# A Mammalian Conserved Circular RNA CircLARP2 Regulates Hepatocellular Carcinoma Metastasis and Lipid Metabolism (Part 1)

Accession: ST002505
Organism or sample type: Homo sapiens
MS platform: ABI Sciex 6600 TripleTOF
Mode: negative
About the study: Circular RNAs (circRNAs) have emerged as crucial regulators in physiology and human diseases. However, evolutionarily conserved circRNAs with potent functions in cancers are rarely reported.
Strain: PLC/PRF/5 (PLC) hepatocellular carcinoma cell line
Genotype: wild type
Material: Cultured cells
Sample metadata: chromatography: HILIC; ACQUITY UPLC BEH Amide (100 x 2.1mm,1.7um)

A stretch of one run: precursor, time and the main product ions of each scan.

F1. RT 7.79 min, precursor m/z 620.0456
strong (>30%): 300.052 402.990
medium (5-30%): 584.020 259.019 78.961 96.972 323.032 486.033 158.932 323.009 342.001 282.966 300.968 301.059 362.934 378.003 380.016 426.014 450.139 583.982 584.060
weak (<5%): 176.932

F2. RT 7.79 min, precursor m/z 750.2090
strong (>30%): 449.147
medium (5-30%): 300.045 427.015 450.154 78.956 426.037 486.048 584.033

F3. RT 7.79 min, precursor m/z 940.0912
strong (>30%): 940.081
medium (5-30%): 449.144
weak (<5%): 300.052 611.025 323.024 426.011 449.168 634.087 922.031

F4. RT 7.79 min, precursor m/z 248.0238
strong (>30%): 78.960 82.067
medium (5-30%): 126.059 74.028 75.029 100.040 42.001 96.966 125.072 140.058 152.048

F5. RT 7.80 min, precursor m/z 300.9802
strong (>30%): 78.960 96.969
medium (5-30%): 128.037 146.049 188.965
weak (<5%): 102.058

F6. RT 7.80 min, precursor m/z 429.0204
strong (>30%): 96.970 78.964 168.994
medium (5-30%): 187.088 259.015 230.090 241.012 128.025 136.958 146.046 187.098 229.005 274.069 347.053 429.024

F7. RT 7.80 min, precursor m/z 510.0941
strong (>30%): 96.967 171.037 272.098 304.060 306.072 78.960 160.012 128.036 168.990 179.050 197.056 205.033 259.026
medium (5-30%): 74.023 127.052 143.037 143.047 146.043 167.041 175.023 177.031 205.021

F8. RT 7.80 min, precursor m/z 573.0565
strong (>30%): 300.045 272.000 96.969
medium (5-30%): 259.024 313.039 78.958 199.000 555.211
weak (<5%): 138.980 168.990 266.990 272.995 273.035 275.089 301.049 306.053 313.022 329.027 346.035 573.059

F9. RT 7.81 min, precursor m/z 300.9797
strong (>30%): 78.960 96.967
medium (5-30%): 138.984

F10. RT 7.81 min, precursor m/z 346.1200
strong (>30%): 78.958 96.969
medium (5-30%): 134.049 150.984 128.032
weak (<5%): 62.966

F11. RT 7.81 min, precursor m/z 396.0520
strong (>30%): 78.960 175.021 96.969 125.033 143.044 151.055 160.012 225.054
medium (5-30%): 74.005 99.006 120.008 125.073 141.063 167.041 169.063 178.879 179.892 180.901 183.045 257.019 275.026 275.035

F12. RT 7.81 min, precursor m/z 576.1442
strong (>30%): 300.050
medium (5-30%): 96.970 346.051 145.061 78.960 145.069 402.990 128.034 146.044 199.006 275.096 325.116 384.976 402.962 403.021

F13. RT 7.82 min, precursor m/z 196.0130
strong (>30%): 78.961
medium (5-30%): 62.968

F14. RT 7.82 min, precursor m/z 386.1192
strong (>30%): 128.034
medium (5-30%): 78.960 158.926 96.973 239.060 174.979
weak (<5%): 111.021 112.039 146.049 175.984 176.928 195.067 272.958 275.082

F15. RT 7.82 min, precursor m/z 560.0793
strong (>30%): 300.047 96.970 259.024
medium (5-30%): 78.961 199.006

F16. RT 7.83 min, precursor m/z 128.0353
strong (>30%): 79.722

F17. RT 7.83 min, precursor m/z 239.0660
strong (>30%): 158.926 74.011 111.010 78.963 87.010
medium (5-30%): 43.002 78.953 120.012 239.064 59.013 71.990 74.001 85.023 86.022 87.004 207.046

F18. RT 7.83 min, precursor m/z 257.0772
strong (>30%): 136.968 78.960 96.966
medium (5-30%): 73.031 74.010 96.974 120.014 158.923

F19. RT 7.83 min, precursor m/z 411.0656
strong (>30%): 78.959 96.973 241.001 166.974 300.048 312.957
medium (5-30%): 128.034 129.030 74.023 86.022 96.977 111.059 141.063 171.075 197.044 239.018 338.980

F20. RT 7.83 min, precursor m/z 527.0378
strong (>30%): 267.008 300.045 136.963
medium (5-30%): 78.961 96.967 259.021 194.984 236.903 346.969

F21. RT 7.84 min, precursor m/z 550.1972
strong (>30%): 290.970
medium (5-30%): 96.967 259.017 300.038 430.148 128.037 192.988 267.011 300.055 323.029 438.052
weak (<5%): 78.954 146.041 150.972 168.983 174.977 176.932 208.989 210.999 215.068 224.980 272.947

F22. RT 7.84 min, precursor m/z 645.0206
strong (>30%): 384.982 323.022 448.004 527.977 426.014
medium (5-30%): 259.028 272.963 290.961 346.064 426.034 527.958 78.958 96.976 226.005 297.958 300.045 312.939 320.977 384.960 402.995 429.996 547.067

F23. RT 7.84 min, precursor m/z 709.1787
strong (>30%): 384.985 449.144 431.139
medium (5-30%): 426.017 613.055 709.182 259.006 259.024 402.987 427.006 611.067 691.057

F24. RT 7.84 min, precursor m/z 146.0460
strong (>30%): 78.956

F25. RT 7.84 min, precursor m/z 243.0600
strong (>30%): 78.959
medium (5-30%): 96.972 156.010
weak (<5%): 59.014 60.020 113.036

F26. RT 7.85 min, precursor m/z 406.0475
strong (>30%): 78.961 230.090 96.970 274.074 274.083
medium (5-30%): 163.048 174.942 187.084 216.075 218.014 136.968 199.998 218.089 228.010 231.070 233.030 294.934

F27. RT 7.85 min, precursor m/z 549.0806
strong (>30%): 224.982 96.969 111.018 289.032 300.045 437.053 111.028 152.959 259.026 290.963 301.049 305.033 402.990 549.086
medium (5-30%): 78.955 158.930 168.986 204.032 206.959 206.973 243.023 279.737

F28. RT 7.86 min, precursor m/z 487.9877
strong (>30%): 290.963 134.046 158.925 78.961
medium (5-30%): 328.041 272.960 426.019 96.970 408.012 346.051 370.920 370.930
weak (<5%): 174.977 192.986 210.997 259.024 272.977 427.024

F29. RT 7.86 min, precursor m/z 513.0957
strong (>30%): 304.057 272.088 208.031 290.965
medium (5-30%): 128.036 130.050 174.039 513.096 143.047 210.081 254.081 286.047 306.082 408.018 78.960 100.037 134.048 160.007 162.020 175.021 179.047 197.052

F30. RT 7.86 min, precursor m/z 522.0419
strong (>30%): 408.012 522.050 254.949
medium (5-30%): 328.046 78.959 158.925 272.084 290.970 291.971 304.052 96.967 208.025 272.951 425.993 426.005 96.976 174.026 197.048 230.067 260.029 262.070 265.145

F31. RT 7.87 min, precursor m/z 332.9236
strong (>30%): 78.959
medium (5-30%): 152.999 185.054 128.031 129.041 186.069 314.911 332.923 96.969 141.073 142.074 218.903 241.014
weak (<5%): 74.024 120.965 157.061 167.054 168.045 243.026 314.891

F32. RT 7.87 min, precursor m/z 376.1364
strong (>30%): 128.032 185.056 78.961 141.066 146.049
medium (5-30%): 74.024 118.058 123.056 127.052 279.983 84.041 118.048 145.058 156.931 167.041 181.064 185.087 229.081 239.064 247.090

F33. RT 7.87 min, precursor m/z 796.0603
strong (>30%): 312.949 290.965
medium (5-30%): 504.071 323.032 504.096 584.036 486.067
weak (<5%): 577.015

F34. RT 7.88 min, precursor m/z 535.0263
strong (>30%): 290.963 323.024
medium (5-30%): 96.970 78.959 154.978 259.017 535.033 174.979 192.990 229.017 280.033 312.944
weak (<5%): 96.974 176.919 210.993 242.988 259.026 272.951 292.970 325.015 384.954 402.984

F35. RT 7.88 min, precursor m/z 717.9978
strong (>30%): 426.020
medium (5-30%): 290.966 414.898 626.903 426.081
weak (<5%): 158.925 312.947 424.675 427.032

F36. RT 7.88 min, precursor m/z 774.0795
strong (>30%): 482.097 290.968
medium (5-30%): 426.008 306.072 774.069
weak (<5%): 483.085

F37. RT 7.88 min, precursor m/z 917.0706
strong (>30%): 917.062 482.100
medium (5-30%): 290.970 306.072 611.025
weak (<5%): 158.921 290.060 426.022 483.110 611.053 626.896 914.150

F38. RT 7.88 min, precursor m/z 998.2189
strong (>30%): 998.214 290.970
medium (5-30%): 482.085 917.084
weak (<5%): 875.986 917.029 917.118

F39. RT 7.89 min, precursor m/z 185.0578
strong (>30%): 78.961
medium (5-30%): 96.969

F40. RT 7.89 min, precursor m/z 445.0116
strong (>30%): 184.990 96.973 78.963
medium (5-30%): 154.969 158.921 289.032 126.017 166.974 168.996 178.876 178.889 240.997 259.017 259.030 314.911 347.097

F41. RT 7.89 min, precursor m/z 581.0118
strong (>30%): 290.970
medium (5-30%): 289.027 96.970 338.991
weak (<5%): 78.959 154.976 190.979 304.060 323.027 563.039

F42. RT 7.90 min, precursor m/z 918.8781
strong (>30%): 626.896 918.868 290.968
medium (5-30%): 289.035 706.856 626.840 96.954 96.967 192.988 240.993 276.068 290.048 323.019 581.123 624.920 627.902 716.949

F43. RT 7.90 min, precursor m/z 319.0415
strong (>30%): 96.972 78.959
medium (5-30%): 101.023 136.966 211.007 261.024 110.026 120.011 138.975 146.066 167.056 184.070

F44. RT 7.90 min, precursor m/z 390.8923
strong (>30%): 178.883 78.963 96.972
medium (5-30%): 242.857 290.975 109.035 174.982 195.079 226.855 354.863 389.040 98.971 111.004 123.054 135.052 150.979 153.070 155.046 157.042 167.032 185.049 196.892

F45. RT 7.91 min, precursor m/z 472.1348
strong (>30%): 96.973 171.002 300.052 78.959 343.096 436.119 436.891
medium (5-30%): 158.923 168.986 211.036 214.045 218.949 272.940 290.961 323.017 325.076 341.993

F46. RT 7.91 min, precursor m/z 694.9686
strong (>30%): 402.995
medium (5-30%): 577.008 384.979 323.027 533.029 158.926 244.931 272.949 305.014
weak (<5%): 111.018 190.983 208.981 290.961 403.992

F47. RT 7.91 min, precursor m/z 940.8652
strong (>30%): 940.852 402.995
medium (5-30%): 648.877 577.005 728.842 384.990 648.923
weak (<5%): 323.039 403.997 532.990 533.016 577.998 648.834 649.858 649.904 937.915

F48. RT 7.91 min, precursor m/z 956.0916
strong (>30%): 611.029 953.068 402.976 403.007 532.380 576.988 577.008 650.066 664.841 934.931 941.094

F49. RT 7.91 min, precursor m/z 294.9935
strong (>30%): 111.010
medium (5-30%): 87.010 154.997 85.032 42.998 67.017 78.956 136.994
weak (<5%): 120.978 129.017 199.002

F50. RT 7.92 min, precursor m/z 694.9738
strong (>30%): 402.993
medium (5-30%): 620.051
weak (<5%): 384.990

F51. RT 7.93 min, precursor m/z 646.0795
strong (>30%): 323.027 384.976 323.044 78.961 111.018 272.953 312.942 323.009 402.987 435.116 578.551 634.065
medium (5-30%): 134.044 272.970 287.000 300.047 305.006 306.074 310.030 329.014 346.046 354.045

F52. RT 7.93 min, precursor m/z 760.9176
strong (>30%): 760.907 516.852
medium (5-30%): 323.042 414.909 662.914 134.046 403.001 435.116 494.854 516.810 541.042 549.942 626.881 648.883 663.128

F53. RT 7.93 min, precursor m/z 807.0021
strong (>30%): 402.995
medium (5-30%): 403.994 482.961
weak (<5%): 482.939

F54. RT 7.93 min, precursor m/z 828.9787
strong (>30%): 402.992 504.932
medium (5-30%): 828.986 403.986 482.103 482.961 505.924 505.950
weak (<5%): 401.727 406.960 503.342 807.012

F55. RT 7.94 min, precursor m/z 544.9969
strong (>30%): 410.978 323.030 424.979
medium (5-30%): 545.002 300.873 465.039 78.959 332.921 96.969 176.942 179.054 184.988 221.071 271.998 312.947 314.924 349.011 362.051 383.115 384.980 389.040 410.944

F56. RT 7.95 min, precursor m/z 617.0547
strong (>30%): 176.938 78.961 400.000 290.968 393.989
medium (5-30%): 96.969 325.033 394.006 399.986 617.046 158.918 302.015 316.042 381.972 393.014 402.984 424.982 599.242

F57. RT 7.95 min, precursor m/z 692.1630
strong (>30%): 692.163 387.103 306.080 385.084 435.123 612.211 612.238
medium (5-30%): 96.966 272.089 319.002 380.006 385.065 391.052 401.133 402.982 417.108 433.105 467.068 563.113 620.030 638.060

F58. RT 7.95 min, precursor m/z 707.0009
strong (>30%): 692.166 323.030 403.989 424.982 462.914 526.919 290.966 300.053 353.118 382.989 402.970 426.014 444.899 587.022 620.062 671.051 688.961

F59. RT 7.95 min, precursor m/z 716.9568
strong (>30%): 392.911 402.996
medium (5-30%): 426.008 290.963 402.962 403.986 424.974

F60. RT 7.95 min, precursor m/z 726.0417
strong (>30%): 402.987
medium (5-30%): 392.913 628.047 628.079 424.979 726.049
weak (<5%): 305.011 323.030 401.987 403.986 404.006 425.098 426.003 426.026 504.914 504.943 606.214 666.001 689.998 690.836 690.866
